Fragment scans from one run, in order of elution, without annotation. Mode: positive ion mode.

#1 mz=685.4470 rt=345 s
over 50%: 410.183; 201.171; 374.911; 435.913; 270.255; 519.198; 418.801; 461.672; 249.804; 410.417; 550.251; 601.716; 180.813; 507.178; 318.903; 388.159; 532.722; 314.910; 390.288; 524.791; 291.008; 369.776; 413.264; 438.209; 571.242; 496.273; 683.474; 462.776; 593.770; 613.485; 667.500; 683.422; 477.100; 500.820; 381.192; 649.168

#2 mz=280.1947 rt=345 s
over 50%: 224.128; 195.090
10 to 50%: 150.090; 194.078; 152.107; 108.080; 225.132; 109.065; 110.097
up to 10%: 164.104; 151.095; 122.096; 107.047; 196.095; 109.102; 209.103; 178.117; 182.118; 220.107; 136.114; 111.085; 278.156; 133.070; 225.036; 106.041; 78.870; 96.086; 134.057; 137.094; 160.170; 85.111; 262.148; 103.990; 124.098; 149.081; 208.110

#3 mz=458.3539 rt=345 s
over 50%: 230.136; 286.200; 342.260
10 to 50%: 174.074; 172.126; 158.121; 102.056; 61.094; 94.006; 116.068; 231.142; 114.102; 317.051; 280.186; 85.119; 283.744; 319.707; 204.078; 221.115; 285.709; 232.152; 456.763; 391.126; 194.195; 355.732; 185.077; 288.214; 447.546; 257.034; 188.133; 158.863; 346.387; 201.115; 287.208; 343.271; 346.224

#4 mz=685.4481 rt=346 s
over 50%: 377.200; 307.209; 683.365; 477.496; 420.029; 667.701; 617.792; 441.227; 281.860; 288.927; 311.125; 282.866; 393.096; 418.337; 266.972; 250.178; 467.390; 378.113; 609.406; 222.063; 399.165; 411.325; 559.308; 376.229; 415.091
10 to 50%: 241.055; 595.760; 269.194; 480.152; 669.430; 249.112; 319.216; 378.252; 564.753; 66.066; 454.121

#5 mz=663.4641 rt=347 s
over 50%: 495.260; 439.203; 496.271; 327.076; 551.333; 383.146; 552.345
10 to 50%: 440.199; 313.245; 385.138; 169.030; 251.054; 242.209; 276.205; 328.090; 497.671; 430.784; 440.826; 532.814; 379.864; 78.106; 346.387; 562.212; 272.920; 289.059; 636.341; 65.931; 343.121; 381.235; 536.819; 441.219; 609.396; 359.168; 387.180; 309.229; 384.182

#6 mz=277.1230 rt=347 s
over 50%: 224.130
10 to 50%: 150.092; 195.084; 194.081; 142.971; 110.092; 152.107; 165.084; 227.080; 233.075; 182.111; 163.151; 136.114; 260.141; 154.091; 160.112; 133.066; 164.104; 161.898; 250.128; 265.063; 111.105; 132.905; 153.076; 132.921; 137.093
up to 10%: 189.120; 231.023; 149.021; 108.082; 244.998; 223.766; 128.105; 235.158; 121.099; 149.084

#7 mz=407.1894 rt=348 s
over 50%: 407.188; 149.093; 296.143; 98.981; 173.091; 147.118; 220.063; 355.147; 240.064; 265.056; 190.153; 269.322; 147.993
10 to 50%: 214.017; 228.182; 278.150; 404.191; 131.053; 157.104; 185.037; 105.923; 250.137; 159.036; 172.076; 190.129; 206.129; 297.148; 216.013; 238.113; 243.123; 361.215; 380.846; 140.899; 268.975; 350.176; 180.062

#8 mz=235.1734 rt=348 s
over 50%: 179.108; 235.174
10 to 50%: 133.928; 127.042; 121.075; 107.052; 107.089; 163.071; 123.083; 219.147; 96.941; 184.999; 116.062; 123.036; 152.959; 156.920; 223.022; 192.068; 105.072; 67.958; 194.959; 95.047; 169.945; 149.116; 192.190; 180.947; 181.113; 135.084
up to 10%: 125.147; 170.992; 221.859

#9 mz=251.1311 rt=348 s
over 50%: 133.063; 110.975; 139.988; 156.101; 105.069; 134.066; 156.972
10 to 50%: 199.003; 184.972; 135.068; 98.972; 122.029; 180.086; 189.150; 193.119; 103.052; 198.925; 91.056; 138.949; 191.057; 175.102

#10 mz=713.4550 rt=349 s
over 50%: 198.123; 495.086; 333.202; 375.181; 199.091; 363.022; 407.183; 462.198; 577.567; 235.140; 522.382; 279.083; 171.065; 255.100; 408.181; 188.062; 395.012; 93.975; 666.462; 465.232; 652.153; 159.119; 226.951; 265.861; 405.200; 463.240; 477.870; 559.134; 556.150; 362.230; 415.931; 519.316; 140.075; 519.579; 238.906; 413.264

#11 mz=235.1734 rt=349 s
over 50%: 179.107
10 to 50%: 121.068; 207.029; 163.074; 91.054; 135.082; 53.926; 117.074; 85.047; 131.046; 219.141; 179.934; 147.123; 199.026; 203.104; 154.148; 97.129; 191.145; 133.040; 145.068; 149.094; 216.063; 108.051; 158.104; 95.045; 134.932; 180.110; 146.055; 189.167; 159.122; 134.075; 138.891; 146.074; 220.148

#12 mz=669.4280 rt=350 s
over 50%: 243.133; 418.496; 372.652; 115.035; 288.153; 333.286; 410.066; 611.343; 273.167; 555.793; 331.164; 407.210; 214.110; 236.182; 293.015; 420.220; 185.107; 191.074; 318.143; 332.190; 419.238; 187.097; 207.146; 598.313; 127.040; 419.303; 110.036; 354.930; 431.255; 465.310; 478.253; 576.994; 133.105; 262.103; 336.856; 401.271

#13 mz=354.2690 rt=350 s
over 50%: 182.118; 200.126; 136.115
10 to 50%: 165.090; 224.127; 109.099; 222.114; 154.120; 164.113; 201.128; 101.046; 151.966; 60.013; 105.069; 95.104; 96.046; 98.098; 86.879; 93.069; 128.845; 198.140; 110.105; 312.255; 47.058; 97.925; 183.118; 138.104; 147.081; 110.061; 189.167; 205.097; 173.914; 327.188; 184.109; 200.072; 119.084

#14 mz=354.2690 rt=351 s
over 50%: 182.116; 200.129
10 to 50%: 109.101; 136.112; 165.092; 155.130; 166.088; 183.114; 224.128; 154.126; 121.099; 155.113; 123.078; 111.120; 202.124; 137.095; 147.118; 119.087; 133.105; 201.129; 147.867; 164.108; 160.102; 95.092; 75.020; 147.065; 44.977; 110.110; 203.138; 107.084; 112.043; 123.136; 289.025; 312.260; 91.050; 156.081

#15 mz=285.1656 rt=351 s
over 50%: 173.036
10 to 50%: 147.117; 95.051; 174.038; 131.086; 117.067; 91.054; 119.085; 132.092; 69.024; 93.929; 148.124; 107.089; 92.056; 113.964; 105.074; 136.021; 172.958; 103.054; 107.921; 185.112; 172.094; 175.042; 222.963
up to 10%: 48.957; 64.025; 89.105; 164.864; 94.954; 184.120; 186.119; 226.043; 246.090; 161.096

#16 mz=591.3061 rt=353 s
over 50%: 307.145; 325.017; 512.787; 307.188; 106.068; 303.883; 389.239; 347.882; 459.276; 438.189; 219.075; 436.071
10 to 50%: 263.206; 424.237; 240.141; 254.973; 308.155; 365.270; 455.140; 568.368; 247.081; 274.211; 383.971; 326.210; 307.097; 450.849; 371.163; 404.095; 451.170; 375.285; 445.258; 588.423; 349.246; 349.171; 491.109; 222.114

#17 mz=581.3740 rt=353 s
over 50%: 411.688; 217.021; 171.062; 338.125; 351.059; 294.161; 408.834; 65.046; 215.099; 341.320; 348.900; 151.003; 302.154; 362.234; 195.065; 251.035; 373.898; 250.181; 131.140; 212.187; 287.127; 259.102; 353.140; 517.282; 337.266; 354.150; 364.075; 213.089; 297.141; 392.907; 562.335; 568.373; 287.151; 366.142
10 to 50%: 280.215; 525.777

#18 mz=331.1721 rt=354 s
over 50%: 219.042; 240.270; 91.052
10 to 50%: 196.111; 131.055; 107.975; 315.214; 193.010; 121.067; 187.019; 194.928; 276.118; 107.044; 149.101; 173.990; 105.082; 120.083; 121.103; 145.968; 251.171; 109.065; 243.074; 110.003; 320.829; 316.208; 112.919; 323.190; 230.929; 140.986; 275.098; 220.041; 293.945; 203.081
up to 10%: 199.830; 153.050

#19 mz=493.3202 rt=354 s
over 50%: 493.316
10 to 50%: 235.088; 107.052; 340.791; 391.055; 249.190; 258.152; 111.043; 243.108; 381.188; 246.121; 351.115; 428.152; 447.225; 154.073; 382.857; 432.148; 484.940; 351.145; 398.847; 436.100; 399.781; 411.139; 187.078; 449.159; 461.762; 55.062; 350.258; 365.114; 387.152; 447.171; 481.121; 206.768; 421.212; 211.046; 294.164

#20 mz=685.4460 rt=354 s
over 50%: 547.747; 569.379; 232.923; 288.177; 511.967; 350.016; 337.108; 526.904; 245.126; 547.603; 133.066; 250.175; 351.141; 576.014; 376.821; 357.132; 371.151; 495.170; 369.130; 172.855; 253.181; 598.055; 497.303; 211.121; 423.146; 568.102; 391.283; 428.827; 547.365; 550.214; 354.146; 575.245; 383.831; 585.294; 393.218; 578.280

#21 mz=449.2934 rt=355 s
over 50%: 449.287
10 to 50%: 291.022; 314.875; 404.891; 304.282; 280.151; 205.146; 337.130; 156.073; 167.857; 365.194; 290.061; 122.102; 312.239; 250.172; 357.156; 360.826; 388.242; 405.148; 205.123; 293.045; 417.162; 199.088; 255.030; 334.231; 391.196; 190.153; 218.115; 226.280; 267.157; 302.244; 311.954; 423.138; 370.266; 189.021; 255.912

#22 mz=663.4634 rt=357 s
over 50%: 495.266; 383.142; 439.204
10 to 50%: 551.328; 552.323; 661.443; 251.043; 327.075; 383.086; 437.909; 496.266; 441.208; 505.337; 609.396; 356.908; 403.459; 331.091; 401.167; 442.151; 456.754; 317.164; 363.166; 386.150; 456.865; 607.182; 258.913; 277.085; 365.155; 385.236; 337.199; 337.898; 366.145; 599.331; 319.216; 607.389; 445.745

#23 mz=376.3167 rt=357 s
over 50%: 311.294; 202.108; 312.289; 130.039
10 to 50%: 180.966; 102.091; 145.068; 297.883; 331.272; 313.675; 177.972; 189.876; 128.098; 135.114; 368.368; 99.047; 170.015; 179.001; 219.007; 301.151; 100.072; 121.103; 267.844; 319.191; 169.149; 179.160; 374.368; 262.100; 369.359; 162.075; 260.228; 316.119; 324.207; 238.196; 92.875; 361.215

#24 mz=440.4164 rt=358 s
over 50%: 340.320; 283.263
10 to 50%: 341.325; 284.266; 300.292; 123.119; 167.072
up to 10%: 102.091; 342.323; 384.342; 385.353; 75.053; 135.114; 204.052; 239.232; 161.091; 301.296; 326.306; 305.839; 138.970; 140.082; 166.168; 270.037; 281.332; 304.132; 420.167; 128.945; 288.085; 366.176; 422.389; 168.053; 206.153; 225.164; 47.054; 129.101; 217.023

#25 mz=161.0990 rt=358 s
over 50%: 131.047; 146.072; 121.065; 145.064
10 to 50%: 147.082; 133.102; 103.054; 91.062; 127.060; 117.068; 107.050; 146.141; 159.096; 101.960; 63.008; 119.092; 105.067; 147.101; 133.068; 146.028; 146.092; 132.105; 120.062; 115.060; 128.056; 116.064; 129.065; 141.072; 155.055; 103.955; 116.967; 132.055; 70.028; 130.070; 119.053; 161.096

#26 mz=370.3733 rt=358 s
over 50%: 142.158
10 to 50%: 100.113; 202.180
up to 10%: 370.368; 143.161; 203.183; 101.115; 76.890; 85.866; 324.321; 66.923; 259.051; 90.914; 144.164; 209.064; 123.124; 93.067; 109.100; 251.107; 301.055; 98.906; 341.140; 141.909; 224.132

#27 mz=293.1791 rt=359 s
over 50%: 195.101; 209.118; 237.114; 153.055; 219.104
10 to 50%: 135.048; 161.094; 191.108; 139.044; 149.098; 111.044; 107.053; 99.052; 177.089; 148.829; 145.100; 163.035; 163.112; 88.960; 159.194; 196.114; 71.985; 203.064; 233.048; 148.878; 181.046; 155.038; 176.078; 210.123; 201.089; 204.118; 136.136; 121.062; 135.080; 137.093; 155.080

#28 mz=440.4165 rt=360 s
over 50%: 340.321; 283.264; 341.326
10 to 50%: 300.286; 102.094; 284.268; 440.415; 123.116; 156.992; 245.821; 222.909; 206.127
up to 10%: 166.157; 179.123; 172.110; 367.128; 167.074; 234.176; 257.282; 366.336; 367.354; 103.093; 154.039; 381.160; 98.977; 135.119; 157.901; 198.159; 202.197; 239.235; 219.013; 423.404; 97.115; 115.035; 129.006; 383.215

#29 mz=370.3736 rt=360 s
over 50%: 142.160; 100.114
10 to 50%: 143.159; 205.203; 103.010; 344.091; 121.101; 241.157; 263.100; 109.103; 296.181; 324.325; 191.049; 314.292; 295.206; 279.046; 368.155; 49.992; 202.175; 368.270; 160.907; 197.046; 332.973
up to 10%: 194.059; 171.007; 333.238

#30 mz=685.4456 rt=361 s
over 50%: 418.496; 205.163; 640.360; 507.873; 317.154; 536.335; 568.321; 420.167; 486.756; 271.938; 286.911; 419.184; 171.031; 365.160; 293.213; 311.951; 483.889; 683.430; 483.219; 307.261; 158.961; 683.490; 151.037; 355.177; 560.241; 284.952; 339.114; 553.337; 602.322; 282.291; 286.150; 287.255; 427.136; 156.947; 343.106; 418.868

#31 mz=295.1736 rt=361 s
over 50%: 103.055; 105.069; 143.085; 158.094; 107.050; 141.064; 115.970; 160.135; 169.105; 128.063; 146.961; 167.058
10 to 50%: 129.066; 181.050; 92.056; 171.122; 251.149; 106.068; 131.088; 135.080; 151.111; 47.967; 130.072; 144.089; 147.080; 91.056; 142.082; 197.124; 172.126; 283.087; 81.034; 159.117; 141.924; 117.892; 171.088; 133.063

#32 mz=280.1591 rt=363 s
over 50%: 168.029
10 to 50%: 140.035; 122.024; 169.031
up to 10%: 124.041; 224.088; 170.033; 110.095; 92.128; 103.141; 197.107; 84.084; 49.017; 125.042; 152.106; 77.094; 99.940; 138.155; 142.040; 133.059; 90.030; 150.014; 167.992; 233.075; 124.078; 221.115; 237.131; 82.071; 184.028; 149.019; 225.138

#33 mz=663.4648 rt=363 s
over 50%: 495.263; 439.204; 551.322
10 to 50%: 327.085; 496.265; 552.327; 383.136; 607.382; 608.401; 384.143; 440.201; 502.072; 314.211; 368.354; 256.138; 420.188
up to 10%: 315.702; 448.966; 476.266; 537.100; 331.211; 385.850; 353.162; 381.445; 231.919; 496.158; 607.643; 287.161; 297.066; 371.156; 394.052; 493.356; 247.889; 251.023; 307.106; 496.802

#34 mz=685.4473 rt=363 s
over 50%: 613.762; 231.083; 200.095; 683.439; 381.880; 441.223; 227.056; 340.986; 683.425; 418.252; 354.795; 168.071; 164.139; 321.971; 394.333; 185.107; 425.192; 432.102; 365.122; 407.258; 491.272; 646.402; 674.259; 200.926; 585.424; 215.119; 276.936; 294.014; 371.167; 443.169; 444.784; 178.868; 289.997; 317.068; 478.301; 631.281

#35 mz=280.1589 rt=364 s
over 50%: 168.030
10 to 50%: 184.112; 194.084; 223.757; 189.049; 149.026; 183.093; 124.038; 146.946; 140.040; 150.097; 169.038; 175.996; 224.086; 164.114; 171.106; 267.089; 130.055; 218.127
up to 10%: 122.021; 134.913; 188.010; 224.126; 166.014; 110.028; 110.076; 168.177

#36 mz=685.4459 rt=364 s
over 50%: 685.437
10 to 50%: 683.440; 571.670; 358.237; 435.227; 269.214; 135.008; 617.549; 321.906; 682.361; 644.551; 291.232; 394.455; 530.827; 290.944; 331.179; 405.204; 682.439; 460.266; 265.971; 323.251; 366.203; 319.237; 325.028; 329.843; 522.159; 577.376; 340.196; 453.438; 371.159; 424.950; 646.473; 683.250; 380.865; 312.130; 370.220

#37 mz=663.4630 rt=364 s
over 50%: 495.265; 551.332; 440.209
10 to 50%: 383.138; 327.075; 439.206; 384.146; 496.264; 552.325; 608.393; 607.392; 320.262; 328.070; 105.074; 497.282; 589.162; 366.207; 439.281; 136.009; 440.178; 147.118; 337.192; 523.101; 425.286; 495.188; 251.052; 357.115; 638.759; 335.131; 504.792; 531.331; 307.073; 479.063
up to 10%: 324.823; 368.213; 498.275

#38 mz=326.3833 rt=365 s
over 50%: 326.379
10 to 50%: 186.224; 305.098; 258.907; 260.915; 131.057; 215.253; 115.012; 292.034; 324.160; 186.181; 240.209; 264.143; 109.036; 298.103; 165.061; 158.191; 225.125; 228.970; 158.881; 310.027; 287.997
up to 10%: 185.026; 240.977; 209.084; 187.217; 123.080

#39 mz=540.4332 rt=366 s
over 50%: 283.261; 340.320; 102.091
10 to 50%: 284.271; 341.322; 123.119; 399.177; 94.020; 322.049; 282.328; 221.971; 341.092; 263.184; 307.188; 366.340; 231.095; 282.284; 432.781; 284.227; 196.097; 245.132; 78.900; 206.988; 124.119; 538.258; 340.369; 128.104; 195.034; 287.130; 126.135; 187.967; 235.244; 281.145; 371.105; 189.057; 340.655

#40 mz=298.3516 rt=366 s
over 50%: 298.348
10 to 50%: 163.009; 154.137; 163.065; 248.986; 194.959; 225.036; 136.039; 134.117; 282.180; 156.885; 209.865; 212.157; 188.100; 155.887; 209.084; 267.001; 198.112
up to 10%: 241.098; 282.040; 200.866; 161.061; 216.188; 268.007

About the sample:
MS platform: maXis
Dose: 10 µM
Run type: standard
Extract: methanol
Data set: NIH Pharmacologically Active Library
